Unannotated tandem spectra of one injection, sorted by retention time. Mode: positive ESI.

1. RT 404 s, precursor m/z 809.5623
* 89.056 (1)
* 169.196 (1)
* 184.074 (1)
* 505.361 (1)
* 805.515 (1)
* 805.609 (2)
* 806.012 (1)
* 806.470 (1)
* 806.624 (1)
* 807.519 (2)
* 809.560 (100)

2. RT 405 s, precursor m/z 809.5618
* 89.057 (1)
* 184.073 (2)
* 201.111 (1)
* 215.124 (1)
* 216.132 (1)
* 308.270 (1)
* 805.612 (1)
* 806.495 (1)
* 806.620 (1)
* 807.534 (1)
* 807.571 (1)
* 809.562 (100)

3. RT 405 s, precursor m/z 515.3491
* 85.099 (30)
* 89.057 (100)
* 90.063 (12)
* 99.115 (15)
* 113.132 (15)
* 133.084 (77)
* 155.100 (18)
* 166.092 (31)
* 177.113 (29)
* 183.211 (13)
* 188.107 (15)
* 210.116 (18)
* 221.141 (18)
* 228.150 (11)
* 257.190 (11)
* 271.257 (21)
* 272.266 (11)
* 323.232 (11)
* 333.186 (18)
* 377.214 (24)
* 419.222 (11)
* 481.259 (11)
* 490.301 (15)
* 512.328 (20)
* 512.831 (19)
* 513.308 (10)
* 513.377 (11)
* 515.353 (65)

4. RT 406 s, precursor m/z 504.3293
* 80.053 (2)
* 85.099 (3)
* 87.043 (1)
* 89.058 (14)
* 99.115 (1)
* 102.066 (1)
* 113.132 (1)
* 117.089 (1)
* 133.085 (14)
* 144.077 (2)
* 146.092 (1)
* 155.098 (4)
* 166.093 (2)
* 169.195 (3)
* 177.112 (12)
* 184.118 (1)
* 188.103 (1)
* 199.124 (1)
* 210.115 (2)
* 221.137 (4)
* 239.148 (1)
* 271.261 (2)
* 402.237 (2)
* 493.336 (2)
* 501.376 (43)
* 501.824 (6)
* 502.380 (18)
* 504.327 (100)

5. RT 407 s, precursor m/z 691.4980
* 89.055 (1)
* 131.068 (1)
* 133.081 (1)
* 184.076 (1)
* 215.129 (1)
* 221.146 (1)
* 254.146 (1)
* 283.264 (1)
* 319.224 (1)
* 341.169 (1)
* 359.195 (1)
* 502.372 (1)
* 542.312 (1)
* 542.807 (1)
* 633.444 (1)
* 672.373 (1)
* 673.467 (1)
* 687.438 (3)
* 687.551 (1)
* 687.940 (18)
* 688.444 (9)
* 688.605 (1)
* 688.950 (5)
* 689.423 (2)
* 689.466 (3)
* 691.497 (100)

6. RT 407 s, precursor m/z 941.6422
* 133.085 (1)
* 177.116 (1)
* 937.687 (3)
* 938.678 (1)
* 939.621 (1)
* 941.642 (100)

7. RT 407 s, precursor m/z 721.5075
* 89.057 (1)
* 133.088 (1)
* 177.110 (1)
* 184.075 (1)
* 695.417 (1)
* 718.455 (1)
* 719.414 (1)
* 719.443 (1)
* 721.509 (100)

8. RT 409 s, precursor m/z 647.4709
* 89.057 (2)
* 107.084 (1)
* 129.089 (1)
* 133.084 (4)
* 177.112 (2)
* 178.117 (1)
* 184.118 (1)
* 189.041 (1)
* 199.127 (1)
* 205.018 (1)
* 270.323 (1)
* 271.263 (1)
* 283.259 (1)
* 330.237 (1)
* 333.184 (1)
* 537.294 (1)
* 545.349 (1)
* 589.432 (1)
* 609.382 (1)
* 643.416 (2)
* 643.916 (28)
* 644.417 (15)
* 644.665 (1)
* 644.914 (6)
* 645.423 (4)
* 645.517 (1)
* 645.925 (1)
* 647.471 (100)

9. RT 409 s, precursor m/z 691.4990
* 89.060 (1)
* 133.086 (1)
* 177.111 (1)
* 184.075 (1)
* 215.127 (1)
* 283.267 (2)
* 436.283 (1)
* 459.275 (1)
* 494.257 (1)
* 525.297 (1)
* 633.452 (1)
* 671.469 (1)
* 687.443 (1)
* 687.880 (1)
* 687.942 (15)
* 688.441 (10)
* 688.938 (3)
* 689.397 (1)
* 689.484 (2)
* 689.938 (1)
* 691.498 (100)

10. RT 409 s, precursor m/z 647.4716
* 85.098 (1)
* 89.060 (1)
* 111.116 (1)
* 113.129 (1)
* 133.085 (4)
* 153.098 (1)
* 161.113 (1)
* 177.111 (1)
* 270.320 (1)
* 283.266 (1)
* 284.263 (1)
* 307.262 (1)
* 521.407 (1)
* 549.341 (1)
* 643.410 (1)
* 643.915 (24)
* 643.976 (1)
* 644.418 (15)
* 644.527 (1)
* 644.917 (5)
* 645.400 (1)
* 645.450 (2)
* 645.887 (1)
* 647.470 (100)

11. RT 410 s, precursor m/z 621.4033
* 89.058 (7)
* 133.084 (6)
* 177.113 (7)
* 227.927 (4)
* 245.939 (6)
* 246.922 (5)
* 247.932 (7)
* 269.938 (7)
* 285.951 (4)
* 287.944 (4)
* 289.943 (8)
* 290.924 (4)
* 309.950 (4)
* 331.955 (9)
* 351.959 (5)
* 393.970 (10)
* 411.979 (4)
* 415.976 (6)
* 455.988 (5)
* 475.993 (6)
* 477.987 (8)
* 540.003 (27)
* 541.012 (4)
* 558.016 (11)
* 618.921 (14)
* 619.378 (4)
* 619.431 (11)
* 621.401 (100)

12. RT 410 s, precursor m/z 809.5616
* 184.075 (1)
* 805.525 (1)
* 805.610 (2)
* 806.613 (1)
* 807.503 (1)
* 807.539 (1)
* 809.561 (100)

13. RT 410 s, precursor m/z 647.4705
* 85.100 (1)
* 89.058 (2)
* 99.116 (1)
* 133.085 (2)
* 175.142 (1)
* 177.110 (2)
* 178.114 (1)
* 243.128 (1)
* 279.146 (1)
* 283.260 (3)
* 284.267 (1)
* 501.320 (1)
* 621.401 (1)
* 643.411 (2)
* 643.917 (17)
* 644.417 (11)
* 644.916 (3)
* 645.421 (2)
* 645.452 (2)
* 645.517 (1)
* 647.471 (100)

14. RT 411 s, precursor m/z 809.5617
* 89.059 (1)
* 184.075 (1)
* 805.521 (1)
* 805.611 (2)
* 806.609 (2)
* 807.543 (1)
* 807.614 (1)
* 809.562 (100)

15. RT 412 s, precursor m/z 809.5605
* 89.058 (1)
* 184.071 (1)
* 805.522 (1)
* 805.607 (1)
* 806.609 (1)
* 807.505 (1)
* 807.540 (1)
* 809.561 (100)

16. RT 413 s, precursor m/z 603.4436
* 85.100 (1)
* 89.057 (3)
* 90.060 (1)
* 109.100 (1)
* 117.098 (1)
* 133.084 (4)
* 177.114 (2)
* 221.142 (1)
* 261.130 (1)
* 283.264 (8)
* 284.268 (1)
* 309.282 (1)
* 364.175 (1)
* 422.249 (1)
* 541.360 (1)
* 549.301 (1)
* 579.768 (1)
* 595.386 (1)
* 599.886 (13)
* 600.391 (15)
* 600.889 (3)
* 601.430 (3)
* 601.940 (1)
* 603.445 (100)

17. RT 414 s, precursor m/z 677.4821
* 85.099 (1)
* 177.118 (1)
* 184.070 (1)
* 309.282 (1)
* 674.538 (1)
* 675.373 (1)
* 675.456 (1)
* 677.482 (100)

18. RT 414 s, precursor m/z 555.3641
* 83.085 (1)
* 85.099 (3)
* 87.043 (2)
* 89.058 (10)
* 99.116 (1)
* 113.129 (1)
* 117.089 (1)
* 133.085 (10)
* 177.112 (6)
* 183.212 (2)
* 206.135 (1)
* 221.143 (2)
* 227.238 (1)
* 257.248 (1)
* 271.262 (2)
* 283.183 (1)
* 301.227 (2)
* 309.276 (1)
* 315.289 (1)
* 323.201 (1)
* 537.434 (2)
* 544.372 (1)
* 544.891 (1)
* 552.352 (3)
* 552.882 (5)
* 553.347 (9)
* 553.853 (2)
* 555.361 (100)

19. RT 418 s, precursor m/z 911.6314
* 89.058 (1)
* 907.592 (3)
* 907.671 (3)
* 908.601 (3)
* 909.606 (1)
* 909.664 (1)
* 911.630 (100)

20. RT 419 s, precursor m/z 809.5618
* 89.058 (1)
* 133.084 (1)
* 184.074 (1)
* 283.264 (1)
* 805.607 (2)
* 806.617 (1)
* 807.546 (1)
* 807.612 (1)
* 809.561 (100)

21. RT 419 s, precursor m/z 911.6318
* 133.082 (1)
* 907.603 (6)
* 908.603 (4)
* 908.667 (1)
* 909.609 (2)
* 911.631 (100)

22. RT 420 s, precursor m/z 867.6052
* 89.059 (1)
* 133.084 (1)
* 184.072 (1)
* 863.564 (3)
* 863.646 (2)
* 864.575 (3)
* 864.637 (1)
* 865.580 (2)
* 867.604 (100)

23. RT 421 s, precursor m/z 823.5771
* 184.073 (1)
* 819.545 (2)
* 819.627 (1)
* 820.549 (3)
* 820.617 (1)
* 821.551 (1)
* 823.577 (100)

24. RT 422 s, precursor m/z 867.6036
* 89.058 (1)
* 863.570 (5)
* 863.652 (2)
* 864.571 (3)
* 864.662 (1)
* 865.578 (1)
* 867.604 (100)

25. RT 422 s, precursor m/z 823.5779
* 184.072 (1)
* 819.541 (2)
* 819.624 (2)
* 820.550 (2)
* 820.632 (1)
* 821.556 (2)
* 821.618 (1)
* 823.578 (100)

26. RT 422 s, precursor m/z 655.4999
* 85.099 (8)
* 87.041 (8)
* 89.058 (90)
* 99.116 (7)
* 117.090 (13)
* 131.070 (6)
* 133.085 (73)
* 134.086 (9)
* 177.112 (53)
* 178.114 (7)
* 184.073 (23)
* 197.226 (7)
* 221.139 (17)
* 241.253 (7)
* 265.164 (15)
* 285.280 (31)
* 286.285 (7)
* 309.192 (15)
* 309.278 (14)
* 310.192 (6)
* 329.304 (23)
* 415.250 (10)
* 459.275 (21)
* 460.289 (7)
* 611.476 (7)
* 652.421 (16)
* 653.433 (14)
* 655.502 (100)

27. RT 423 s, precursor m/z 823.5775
* 89.055 (1)
* 184.072 (1)
* 819.547 (4)
* 819.623 (2)
* 820.545 (3)
* 820.626 (2)
* 821.555 (1)
* 823.577 (100)

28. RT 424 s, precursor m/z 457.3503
* 81.070 (1)
* 89.058 (1)
* 121.098 (1)
* 133.087 (1)
* 137.136 (1)
* 144.072 (1)
* 169.107 (1)
* 173.129 (1)
* 419.331 (1)
* 421.345 (1)
* 422.341 (1)
* 437.342 (1)
* 439.360 (1)
* 455.351 (12)
* 457.349 (100)

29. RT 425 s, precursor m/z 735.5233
* 731.493 (1)
* 732.502 (1)
* 732.581 (1)
* 733.461 (1)
* 733.506 (1)
* 735.523 (100)

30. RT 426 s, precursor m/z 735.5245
* 731.495 (1)
* 732.492 (2)
* 732.581 (1)
* 733.443 (1)
* 733.504 (2)
* 735.524 (100)

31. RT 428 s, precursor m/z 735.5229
* 731.493 (2)
* 732.497 (4)
* 732.580 (1)
* 733.450 (1)
* 733.505 (2)
* 735.524 (100)

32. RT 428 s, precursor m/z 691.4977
* 309.280 (1)
* 687.457 (1)
* 688.464 (2)
* 688.546 (1)
* 689.473 (2)
* 691.498 (100)

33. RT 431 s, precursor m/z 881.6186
* 89.058 (1)
* 177.111 (1)
* 235.155 (1)
* 309.278 (3)
* 819.552 (1)
* 877.546 (4)
* 877.669 (1)
* 878.543 (2)
* 878.659 (1)
* 879.511 (1)
* 879.566 (2)
* 879.609 (1)
* 881.619 (100)

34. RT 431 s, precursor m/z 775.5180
* 85.099 (2)
* 87.040 (1)
* 89.056 (2)
* 113.131 (1)
* 133.088 (2)
* 177.111 (1)
* 184.073 (1)
* 203.143 (1)
* 209.150 (1)
* 215.117 (1)
* 215.135 (1)
* 223.130 (1)
* 265.173 (1)
* 283.264 (1)
* 285.275 (1)
* 309.282 (1)
* 329.335 (1)
* 332.203 (1)
* 501.285 (1)
* 656.377 (1)
* 713.542 (1)
* 757.571 (1)
* 758.584 (1)
* 771.478 (2)
* 772.474 (1)
* 772.568 (1)
* 773.500 (2)
* 775.519 (100)

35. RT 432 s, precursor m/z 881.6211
* 85.101 (1)
* 89.058 (1)
* 133.083 (1)
* 215.127 (1)
* 263.240 (1)
* 309.275 (2)
* 819.550 (1)
* 820.548 (1)
* 877.549 (2)
* 877.667 (1)
* 878.537 (2)
* 878.674 (2)
* 879.024 (1)
* 879.588 (1)
* 881.619 (100)

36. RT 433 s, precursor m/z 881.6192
* 217.139 (1)
* 309.275 (2)
* 877.553 (3)
* 877.662 (1)
* 878.561 (2)
* 878.663 (1)
* 879.270 (1)
* 879.524 (1)
* 879.580 (1)
* 879.669 (1)
* 881.621 (100)

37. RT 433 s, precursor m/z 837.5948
* 184.072 (3)
* 309.282 (1)
* 310.281 (1)
* 776.529 (1)
* 833.527 (2)
* 833.636 (1)
* 834.040 (1)
* 834.513 (2)
* 834.572 (1)
* 834.647 (1)
* 835.536 (2)
* 835.574 (2)
* 835.633 (1)
* 837.592 (100)

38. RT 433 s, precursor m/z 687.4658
* 85.103 (3)
* 89.057 (8)
* 111.114 (2)
* 113.131 (3)
* 117.092 (2)
* 133.084 (5)
* 141.159 (1)
* 147.108 (1)
* 177.115 (4)
* 183.213 (1)
* 189.148 (1)
* 257.250 (1)
* 271.268 (2)
* 283.261 (6)
* 285.279 (2)
* 309.271 (2)
* 329.311 (2)
* 425.274 (2)
* 451.328 (1)
* 528.421 (2)
* 669.506 (2)
* 684.424 (7)
* 684.534 (1)
* 684.924 (3)
* 685.416 (3)
* 685.464 (2)
* 685.913 (2)
* 687.465 (100)

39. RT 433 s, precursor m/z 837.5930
* 133.086 (1)
* 177.112 (1)
* 309.281 (1)
* 775.516 (1)
* 833.509 (1)
* 833.635 (1)
* 834.496 (2)
* 834.538 (1)
* 834.644 (1)
* 835.525 (1)
* 837.594 (100)

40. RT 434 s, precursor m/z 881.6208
* 309.280 (1)
* 877.544 (1)
* 877.675 (1)
* 878.508 (1)
* 878.663 (1)
* 879.560 (2)
* 879.666 (1)
* 881.619 (100)

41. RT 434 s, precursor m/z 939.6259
* 89.057 (2)
* 184.073 (1)
* 199.132 (1)
* 203.177 (1)
* 225.015 (1)
* 283.262 (3)
* 284.271 (2)
* 297.284 (1)
* 394.313 (1)
* 433.047 (1)
* 467.679 (1)
* 482.319 (1)
* 495.338 (2)
* 513.311 (1)
* 703.352 (1)
* 754.724 (1)
* 760.475 (1)
* 886.576 (1)
* 926.097 (1)
* 935.597 (1)
* 935.695 (3)
* 936.593 (3)
* 936.682 (4)
* 937.079 (1)
* 937.573 (6)
* 937.641 (3)
* 937.751 (1)
* 939.629 (100)

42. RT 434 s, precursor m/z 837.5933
* 184.074 (1)
* 309.284 (1)
* 833.552 (2)
* 833.629 (1)
* 834.469 (1)
* 834.536 (1)
* 834.589 (1)
* 834.642 (1)
* 835.538 (1)
* 835.576 (1)
* 837.592 (100)

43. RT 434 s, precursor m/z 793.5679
* 89.056 (1)
* 133.084 (1)
* 215.127 (1)
* 283.267 (1)
* 309.278 (2)
* 323.254 (1)
* 789.505 (2)
* 789.615 (2)
* 790.004 (1)
* 790.442 (2)
* 790.504 (1)
* 790.697 (1)
* 790.997 (1)
* 791.508 (2)
* 791.562 (2)
* 791.626 (1)
* 791.998 (1)
* 793.565 (100)

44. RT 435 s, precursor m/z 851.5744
* 89.059 (1)
* 133.085 (1)
* 184.075 (1)
* 215.131 (1)
* 217.106 (1)
* 283.258 (2)
* 284.263 (2)
* 309.271 (1)
* 595.336 (1)
* 596.334 (1)
* 675.425 (1)
* 847.539 (1)
* 847.612 (1)
* 848.066 (1)
* 848.545 (6)
* 849.038 (5)
* 849.183 (1)
* 849.559 (2)
* 849.629 (1)
* 850.011 (1)
* 850.056 (1)
* 851.575 (100)

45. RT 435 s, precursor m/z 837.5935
* 133.086 (1)
* 184.074 (1)
* 309.283 (1)
* 833.518 (1)
* 833.635 (1)
* 834.521 (1)
* 834.640 (1)
* 834.840 (1)
* 835.559 (2)
* 837.592 (100)

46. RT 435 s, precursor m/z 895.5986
* 166.018 (1)
* 184.074 (2)
* 227.194 (1)
* 267.046 (2)
* 283.257 (3)
* 287.242 (1)
* 299.191 (1)
* 309.274 (3)
* 311.193 (1)
* 321.237 (1)
* 393.750 (1)
* 530.381 (1)
* 720.852 (1)
* 745.968 (1)
* 758.475 (1)
* 837.589 (2)
* 849.549 (1)
* 891.577 (4)
* 891.669 (2)
* 892.563 (2)
* 892.651 (2)
* 893.043 (1)
* 893.102 (1)
* 893.495 (3)
* 893.584 (3)
* 893.834 (1)
* 894.080 (1)
* 895.602 (100)

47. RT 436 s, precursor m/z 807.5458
* 133.087 (1)
* 184.072 (1)
* 283.265 (1)
* 284.265 (1)
* 551.306 (1)
* 803.602 (2)
* 804.515 (3)
* 804.606 (1)
* 805.014 (2)
* 805.512 (1)
* 805.560 (1)
* 807.546 (100)

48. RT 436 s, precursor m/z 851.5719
* 283.261 (2)
* 284.269 (2)
* 595.319 (1)
* 596.331 (1)
* 847.535 (1)
* 847.620 (1)
* 848.547 (3)
* 848.620 (1)
* 849.033 (2)
* 849.548 (2)
* 850.050 (1)
* 851.574 (100)

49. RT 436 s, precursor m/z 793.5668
* 184.074 (1)
* 283.263 (1)
* 309.278 (1)
* 789.452 (1)
* 789.509 (1)
* 789.613 (1)
* 789.970 (1)
* 790.503 (1)
* 790.611 (1)
* 791.481 (1)
* 791.552 (1)
* 793.566 (100)

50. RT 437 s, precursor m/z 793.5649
* 133.084 (1)
* 177.116 (1)
* 283.264 (1)
* 309.278 (1)
* 789.445 (1)
* 789.510 (1)
* 789.620 (1)
* 789.990 (1)
* 790.444 (1)
* 790.606 (1)
* 790.993 (1)
* 791.480 (1)
* 791.517 (1)
* 791.556 (1)
* 791.978 (1)
* 793.566 (100)

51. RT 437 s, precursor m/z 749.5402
* 89.058 (1)
* 97.095 (1)
* 109.099 (1)
* 133.087 (1)
* 171.117 (1)
* 215.124 (1)
* 243.122 (1)
* 283.263 (1)
* 284.266 (1)
* 309.274 (1)
* 310.286 (1)
* 459.285 (1)
* 728.381 (1)
* 745.415 (1)
* 745.492 (1)
* 745.581 (1)
* 745.984 (1)
* 746.420 (1)
* 746.483 (1)
* 746.584 (1)
* 746.908 (1)
* 747.461 (2)
* 747.520 (2)
* 747.567 (1)
* 747.941 (1)
* 749.540 (100)
